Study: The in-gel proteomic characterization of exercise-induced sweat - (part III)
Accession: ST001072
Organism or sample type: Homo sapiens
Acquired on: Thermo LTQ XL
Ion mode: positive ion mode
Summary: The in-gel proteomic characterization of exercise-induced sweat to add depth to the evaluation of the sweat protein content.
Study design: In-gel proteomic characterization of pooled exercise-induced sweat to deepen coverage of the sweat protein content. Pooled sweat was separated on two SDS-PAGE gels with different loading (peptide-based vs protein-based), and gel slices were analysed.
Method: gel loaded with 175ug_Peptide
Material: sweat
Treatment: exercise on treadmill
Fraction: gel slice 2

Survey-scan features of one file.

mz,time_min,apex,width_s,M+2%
999.513,48.31,1.2e5,26,-
558.278,48.31,1.1e5,35,-
1012.541,48.31,9.7e4,26,-
1180.633,48.31,9.2e4,26,-
1898.997,48.31,8.8e4,26,-
686.373,48.31,8.6e4,35,-
714.343,48.31,7.9e4,26,-
730.337,48.31,7.7e4,26,-
827.427,48.31,7.0e4,26,-
699.343,48.31,6.8e4,26,-
530.282,48.31,6.8e4,26,-
1169.139,48.31,6.7e4,35,-
940.512,48.31,6.5e4,35,-
741.913,48.31,6.3e4,35,-
1883.974,48.31,6.3e4,35,-
783.432,48.31,6.2e4,35,-
1243.898,48.31,6.1e4,63,-
1698.896,48.31,6.0e4,26,-
817.443,48.31,5.7e4,26,-
1243.649,48.31,5.6e4,44,-
1654.843,48.31,5.2e4,35,-
402.163,48.31,4.9e4,44,-
355.235,48.31,4.7e4,26,-
545.257,48.31,4.3e4,35,-
900.480,48.31,4.1e4,35,-
1583.867,48.31,3.8e4,45,-
1268.408,48.31,3.3e4,73,-
1104.083,48.31,3.1e4,63,-
1250.154,48.31,3.0e4,109,-
357.178,48.31,2.4e4,81,-
1118.984,48.46,9.0e4,35,-
1119.783,48.46,3.1e4,63,-
1208.382,48.46,2.7e4,100,-
657.236,48.61,4.9e4,100,-
1244.149,48.61,2.3e4,82,-
1202.124,48.75,2.7e4,83,-
1208.632,48.91,2.9e4,100,-
422.017,49.07,2.6e4,28,-
377.120,49.68,2.8e4,37,-
1048.529,50.46,3.4e5,28,-
429.199,50.46,1.4e5,28,-
358.162,50.46,2.6e4,57,-
1043.550,50.62,1.6e5,38,-
1156.634,50.62,1.3e5,57,-
1427.788,50.62,8.6e4,47,-
1316.711,50.62,6.0e4,38,-
1373.717,50.62,5.3e4,47,-
1056.527,50.94,2.2e5,39,-
1246.633,50.94,3.3e4,39,-
351.177,52.23,2.7e4,91,-
1639.967,52.54,2.4e4,29,-
427.246,53.26,6.8e4,29,-
486.283,55.51,2.3e4,18,-
455.226,56.12,3.6e4,14,-
427.246,56.39,9.0e4,43,-
369.243,56.39,5.0e4,35,-
351.233,56.39,2.4e4,35,-
429.262,56.67,9.9e5,39,2
353.248,56.67,8.8e5,32,3
424.306,56.67,6.6e5,23,-
371.259,56.67,4.1e5,23,-
389.269,56.67,3.6e5,23,-
851.499,56.67,6.4e4,23,-
422.291,56.67,6.3e4,43,-
433.234,56.67,4.9e4,32,-
443.189,56.67,4.1e4,32,-
445.236,56.67,3.8e4,23,-
514.239,56.67,3.5e4,32,-
503.185,56.67,2.9e4,39,-
425.178,56.67,2.8e4,23,-
487.220,56.81,6.5e4,32,-
445.227,56.81,5.1e4,32,-
463.237,56.81,3.3e4,39,-
451.244,56.81,2.7e4,49,-
407.280,56.96,9.4e4,25,-
455.226,56.96,5.8e4,33,-
404.242,57.30,3.2e4,43,-
351.263,57.56,4.0e4,27,-
657.236,57.97,4.4e4,25,-
353.231,57.97,2.5e4,49,-
555.242,58.12,2.5e4,27,-
422.291,58.26,5.6e5,25,-
351.233,58.26,2.1e5,34,-
369.243,58.26,1.8e5,34,-
355.264,58.41,4.0e7,25,-
371.259,58.41,2.7e5,34,-
452.301,58.54,3.0e4,43,-
399.254,58.54,2.9e4,68,-
393.288,58.68,2.6e5,35,-
454.317,58.84,9.0e4,37,-
581.366,59.33,5.5e4,29,-
537.340,59.33,3.9e4,39,-
625.392,59.49,5.7e4,39,-
669.419,59.49,5.1e4,39,6
713.445,59.49,3.0e4,39,7
381.281,60.81,3.6e4,61,-
393.299,61.58,3.4e4,61,-
639.630,62.59,2.7e4,8,-
